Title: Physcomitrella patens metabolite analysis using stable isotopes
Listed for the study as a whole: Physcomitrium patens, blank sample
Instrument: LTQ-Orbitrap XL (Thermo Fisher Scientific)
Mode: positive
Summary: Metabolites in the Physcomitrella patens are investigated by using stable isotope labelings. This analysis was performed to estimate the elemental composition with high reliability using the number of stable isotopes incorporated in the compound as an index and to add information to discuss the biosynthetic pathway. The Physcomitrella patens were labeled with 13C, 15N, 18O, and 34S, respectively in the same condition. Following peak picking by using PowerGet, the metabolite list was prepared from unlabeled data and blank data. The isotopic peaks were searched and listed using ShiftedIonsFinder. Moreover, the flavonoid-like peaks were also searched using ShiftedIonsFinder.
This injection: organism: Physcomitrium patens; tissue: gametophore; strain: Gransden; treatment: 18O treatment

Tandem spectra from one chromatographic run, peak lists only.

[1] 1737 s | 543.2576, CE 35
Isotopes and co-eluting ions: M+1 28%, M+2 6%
> 25 %: m/z 191.0909, 201.2039, 211.1468, 275.1320, 295.1839, 459.2168
5–25 %: m/z 189.0885, 199.2153, 209.1764, 217.1558, 237.2500, 293.1607, 294.3024, 457.2243, 485.3397, 499.3506, 522.9273, 525.1677
≤ 5 %: m/z 255.3049, 277.1818

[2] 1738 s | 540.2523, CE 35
> 25 %: m/z 189.1429, 197.1817, 198.2313, 207.1759, 208.2358, 273.1518, 274.1262, 292.2092, 455.2731, 456.1857
5–25 %: m/z 179.0499, 190.1983, 291.1196, 411.2922, 481.2659, 482.3680, 496.1288, 504.2761, 521.7081, 522.4428
≤ 5 %: m/z 215.1424, 233.2963, 444.9008

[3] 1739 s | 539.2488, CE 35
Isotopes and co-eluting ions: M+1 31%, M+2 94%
> 25 %: m/z 189.1972, 197.1870, 207.1597, 273.1007, 291.1738, 455.2080
5–25 %: m/z 179.1207, 208.1839, 231.0414, 255.2124, 456.2783, 481.2202, 503.1489, 521.2335
≤ 5 %: m/z 190.1966, 198.2512, 215.2542, 274.1901, 411.1136, 520.6041

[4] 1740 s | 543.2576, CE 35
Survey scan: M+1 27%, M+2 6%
> 25 %: m/z 191.1946, 211.1670, 275.1906, 295.1936, 459.2213
5–25 %: m/z 161.0395, 181.0894, 199.0724, 209.2268, 210.2131, 217.2261, 227.2003, 237.2062, 292.9050, 449.0209, 485.3393, 499.2219, 523.0670, 525.3081
≤ 5 %: m/z 294.1888, 415.0922, 439.2289, 457.3572, 458.2637

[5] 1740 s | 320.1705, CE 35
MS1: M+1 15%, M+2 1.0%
> 25 %: m/z 264.0696
5–25 %: m/z 230.1045

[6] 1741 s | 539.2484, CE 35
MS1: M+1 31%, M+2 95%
> 25 %: m/z 189.1433, 197.0915, 207.1932, 273.1299, 291.0682, 455.1646
5–25 %: m/z 255.1024, 274.0856, 456.2978, 481.0701, 521.1202
≤ 5 %: m/z 198.1044, 231.0451, 411.2335, 437.1190, 445.0912

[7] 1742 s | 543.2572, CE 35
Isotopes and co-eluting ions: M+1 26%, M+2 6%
> 25 %: m/z 191.1827, 201.1364, 211.0923, 275.1522, 295.1669, 459.2782
5–25 %: m/z 199.0594, 209.2446, 216.9650, 439.1912, 449.0897, 457.2618, 458.1517, 485.2987, 499.3043, 523.0590, 525.2165
≤ 5 %: m/z 196.2348, 227.1822, 231.2242, 237.2228, 239.1329, 255.2127, 257.1163, 413.0336, 421.3128

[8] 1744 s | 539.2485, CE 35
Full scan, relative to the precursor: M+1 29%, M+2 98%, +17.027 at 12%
> 25 %: m/z 189.1458, 197.1013, 207.1886, 273.1462, 291.1246, 455.2106
5–25 %: m/z 179.0353, 255.1433, 274.1623, 292.1854, 456.2192, 481.1861, 495.2839, 521.2001
≤ 5 %: m/z 198.2160, 213.1750, 231.0605, 235.0009, 411.2285, 437.1970

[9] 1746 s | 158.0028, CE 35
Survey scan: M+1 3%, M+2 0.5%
> 25 %: m/z 106.9959, 117.0220

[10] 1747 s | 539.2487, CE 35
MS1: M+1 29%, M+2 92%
> 25 %: m/z 189.2089, 197.1954, 207.2633, 273.3176, 291.1927, 455.2254
5–25 %: m/z 215.2715, 231.0594, 481.2623, 521.2075
≤ 5 %: m/z 393.1977, 485.2861

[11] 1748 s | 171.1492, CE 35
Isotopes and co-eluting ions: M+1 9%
> 25 %: m/z 129.9967, 143.0152, 153.1673
5–25 %: m/z 71.0931, 101.1355, 113.0030, 127.0587, 129.1137, 139.0873, 150.1355, 151.0813, 161.1911

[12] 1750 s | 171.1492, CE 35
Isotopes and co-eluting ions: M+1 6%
> 25 %: m/z 89.1096
5–25 %: m/z 153.1397

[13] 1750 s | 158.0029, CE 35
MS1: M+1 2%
> 25 %: m/z 117.0333
5–25 %: m/z 107.0067

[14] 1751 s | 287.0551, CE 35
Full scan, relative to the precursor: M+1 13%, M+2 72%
> 25 %: m/z 135.1618, 153.0268, 161.1478, 241.2734, 255.1056, 268.3331, 269.1356
5–25 %: m/z 137.1066, 154.1650, 177.1489, 189.1332, 213.0268, 219.0655, 227.2762, 229.0777, 230.9656, 245.1468, 246.0648, 259.2001, 270.1636
≤ 5 %: m/z 173.1468, 188.2416, 203.1220, 242.2283

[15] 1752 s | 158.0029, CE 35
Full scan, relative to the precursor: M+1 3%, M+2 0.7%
> 25 %: m/z 107.0233, 117.0271

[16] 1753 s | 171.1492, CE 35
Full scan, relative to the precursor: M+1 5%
> 25 %: m/z 129.0878, 130.1133, 143.1162, 153.0439
5–25 %: m/z 98.9852, 125.0266, 125.9315, 138.9873, 140.9709, 150.0700, 151.1776, 159.1127
≤ 5 %: m/z 109.0818, 112.9923, 115.0762

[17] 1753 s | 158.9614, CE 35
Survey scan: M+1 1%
> 25 %: m/z 97.0150
5–25 %: m/z 114.9247, 116.9843, 118.0689, 129.0386
≤ 5 %: m/z 101.0852

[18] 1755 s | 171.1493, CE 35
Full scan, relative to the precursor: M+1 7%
> 25 %: m/z 111.1136, 130.0650, 139.0634, 153.1073
5–25 %: m/z 115.0637, 129.1211, 135.1696, 141.1769, 150.1369, 150.9766, 159.1339, 161.9021

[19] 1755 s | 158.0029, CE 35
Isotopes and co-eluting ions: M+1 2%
> 25 %: m/z 117.0015
5–25 %: m/z 107.0454

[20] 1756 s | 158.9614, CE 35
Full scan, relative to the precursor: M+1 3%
> 25 %: m/z 97.0295
5–25 %: m/z 115.1064, 117.0697, 117.9851, 129.0320

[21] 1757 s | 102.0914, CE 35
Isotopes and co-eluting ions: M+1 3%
> 25 %: m/z 91.0610, 92.0920
5–25 %: m/z 85.9782

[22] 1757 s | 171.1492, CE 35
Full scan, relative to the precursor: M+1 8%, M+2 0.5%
> 25 %: m/z 130.0368, 135.0780, 139.0264, 153.1545
5–25 %: m/z 59.9418, 90.0535, 95.0343, 96.9689, 125.0122, 129.1076, 143.1225, 151.1251, 160.0227, 162.1396
≤ 5 %: m/z 154.1710

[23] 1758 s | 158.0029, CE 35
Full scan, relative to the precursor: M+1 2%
> 25 %: m/z 107.0288, 117.0231

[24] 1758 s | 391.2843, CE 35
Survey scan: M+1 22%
> 25 %: m/z 149.0738, 278.8920
5–25 %: m/z 166.9971, 260.3037, 373.1977

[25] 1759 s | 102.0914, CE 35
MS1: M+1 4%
> 25 %: m/z 84.1112, 91.1047, 99.0602
5–25 %: m/z 82.9935

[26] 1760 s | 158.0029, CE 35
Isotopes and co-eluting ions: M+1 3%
> 25 %: m/z 107.0222, 117.0249

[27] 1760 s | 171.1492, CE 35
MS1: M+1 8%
> 25 %: m/z 113.0360, 130.1262, 135.1422, 139.1548, 151.0754, 153.1288
5–25 %: m/z 73.0837, 110.9611, 112.0169, 125.0091, 137.9590, 140.8926, 156.0543, 162.2046
≤ 5 %: m/z 109.1398

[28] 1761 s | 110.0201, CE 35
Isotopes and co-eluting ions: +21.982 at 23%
> 25 %: m/z 68.0435, 104.9086, 107.8595
5–25 %: m/z 95.0575, 104.0270

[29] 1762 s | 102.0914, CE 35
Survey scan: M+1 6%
> 25 %: m/z 85.1024, 98.9743
5–25 %: m/z 70.0736, 91.9743

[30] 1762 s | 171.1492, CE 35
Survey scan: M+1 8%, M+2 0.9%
> 25 %: m/z 130.0913, 138.8605
5–25 %: m/z 73.1010, 91.1187, 142.9872, 151.0251, 157.0645

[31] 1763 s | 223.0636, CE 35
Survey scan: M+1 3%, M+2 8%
> 25 %: m/z 207.0592
5–25 %: m/z 209.1092

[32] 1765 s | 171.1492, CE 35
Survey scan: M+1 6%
> 25 %: m/z 89.1159
5–25 %: m/z 72.1036

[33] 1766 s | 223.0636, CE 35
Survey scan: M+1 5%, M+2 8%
> 25 %: m/z 207.0934
5–25 %: m/z 209.0509

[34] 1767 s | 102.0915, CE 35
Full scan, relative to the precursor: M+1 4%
> 25 %: m/z 74.0659, 84.0624, 90.9794, 102.0886
5–25 %: m/z 98.0429

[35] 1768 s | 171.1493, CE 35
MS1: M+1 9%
> 25 %: m/z 111.1072, 130.1046, 153.1191
5–25 %: m/z 89.9487, 93.0616, 125.1688, 139.0989, 143.0751, 150.1985, 150.9954, 156.1116, 158.7978

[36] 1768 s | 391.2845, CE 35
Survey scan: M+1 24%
> 25 %: m/z 149.0105, 167.0759, 278.9501
5–25 %: m/z 259.7848, 373.1652
≤ 5 %: m/z 341.3515

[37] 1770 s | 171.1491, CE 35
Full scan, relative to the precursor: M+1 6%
> 25 %: m/z 89.1015
5–25 %: m/z 153.1678
≤ 5 %: m/z 130.1525

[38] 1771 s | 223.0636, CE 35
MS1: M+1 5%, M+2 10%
> 25 %: m/z 207.0824
5–25 %: m/z 209.0345

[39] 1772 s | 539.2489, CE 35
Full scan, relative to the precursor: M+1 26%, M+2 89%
> 25 %: m/z 189.1949, 197.2415, 207.1084, 273.0961, 291.2274, 455.2103
5–25 %: m/z 179.1712, 213.2543, 235.0251, 437.2192, 481.2468, 495.1065, 521.1539
≤ 5 %: m/z 173.1793, 445.0174

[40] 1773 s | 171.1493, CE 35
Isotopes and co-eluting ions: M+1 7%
> 25 %: m/z 129.0638, 130.1131, 143.1133, 153.0889
5–25 %: m/z 71.0668, 93.1008, 94.9556, 111.0875, 113.0773, 125.1670, 135.0216, 138.9960, 141.1683, 150.0328, 151.0480, 154.0896
≤ 5 %: m/z 91.1107

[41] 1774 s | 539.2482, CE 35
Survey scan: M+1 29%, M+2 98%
> 25 %: m/z 189.1031, 197.1394, 207.1421, 273.1407, 291.1728, 455.2170, 521.0362
5–25 %: m/z 179.1871, 190.1484, 198.1468, 208.2546, 217.2039, 231.1108, 255.1725, 437.2036, 456.2028, 495.2639, 503.1912
≤ 5 %: m/z 213.0874, 274.2540, 292.2233, 411.1691, 445.0802, 481.3992, 522.2419

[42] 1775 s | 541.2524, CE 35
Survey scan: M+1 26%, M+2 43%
> 25 %: m/z 199.1334, 209.2376, 273.1385, 275.1362, 293.2559, 457.1531
5–25 %: m/z 179.1646, 181.0601, 189.1450, 191.1571, 197.1639, 198.1729, 207.2016, 215.0085, 217.2730, 255.2172, 446.7366, 487.0834, 497.2779, 522.9075
≤ 5 %: m/z 208.1952, 231.0513, 237.1447, 257.2440, 274.2343, 483.1899

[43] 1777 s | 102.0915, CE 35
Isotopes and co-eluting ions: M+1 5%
> 25 %: m/z 85.1219, 99.0349, 102.0928
5–25 %: m/z 69.0854

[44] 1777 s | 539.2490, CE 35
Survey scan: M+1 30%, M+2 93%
> 25 %: m/z 189.1012, 197.0575, 207.2055, 273.1176, 291.2646, 455.2154
5–25 %: m/z 179.1169, 255.2258, 445.1296, 495.1088, 521.1402
≤ 5 %: m/z 159.1228, 217.2527, 231.0724, 419.1758, 437.1992, 481.1406

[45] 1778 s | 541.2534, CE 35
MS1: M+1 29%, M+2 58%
> 25 %: m/z 199.0736, 209.2447, 273.2134, 275.1956, 293.3444, 457.2311
5–25 %: m/z 179.1535, 181.1371, 189.1697, 191.1718, 197.1314, 215.2070, 231.1052, 255.2249, 274.2651, 292.7287, 411.1365, 439.1442, 478.8519, 483.3135, 497.1243, 505.0411, 523.2053
≤ 5 %: m/z 165.0734, 213.1431, 291.3610, 446.8263, 522.3839

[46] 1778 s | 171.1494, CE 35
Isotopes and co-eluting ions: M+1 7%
> 25 %: m/z 89.1270, 143.1262
5–25 %: m/z 72.1062, 153.0757
≤ 5 %: m/z 130.0184

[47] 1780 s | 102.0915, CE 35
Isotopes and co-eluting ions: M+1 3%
> 25 %: m/z 84.0661, 98.8878, 102.0876
≤ 5 %: m/z 71.0845

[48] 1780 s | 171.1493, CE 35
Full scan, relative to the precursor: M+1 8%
> 25 %: m/z 130.0928, 153.1578
5–25 %: m/z 115.1291, 129.1599, 135.1596
≤ 5 %: m/z 111.1325, 125.1064, 150.1901

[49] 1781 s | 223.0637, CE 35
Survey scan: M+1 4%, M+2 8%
> 25 %: m/z 207.0322
5–25 %: m/z 208.9954

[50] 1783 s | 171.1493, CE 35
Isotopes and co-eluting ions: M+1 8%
> 25 %: m/z 143.1413
5–25 %: m/z 113.1474, 128.0263, 129.1221, 130.0807, 156.1695

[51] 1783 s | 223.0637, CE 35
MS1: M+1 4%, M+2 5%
> 25 %: m/z 207.0270
5–25 %: m/z 209.0617
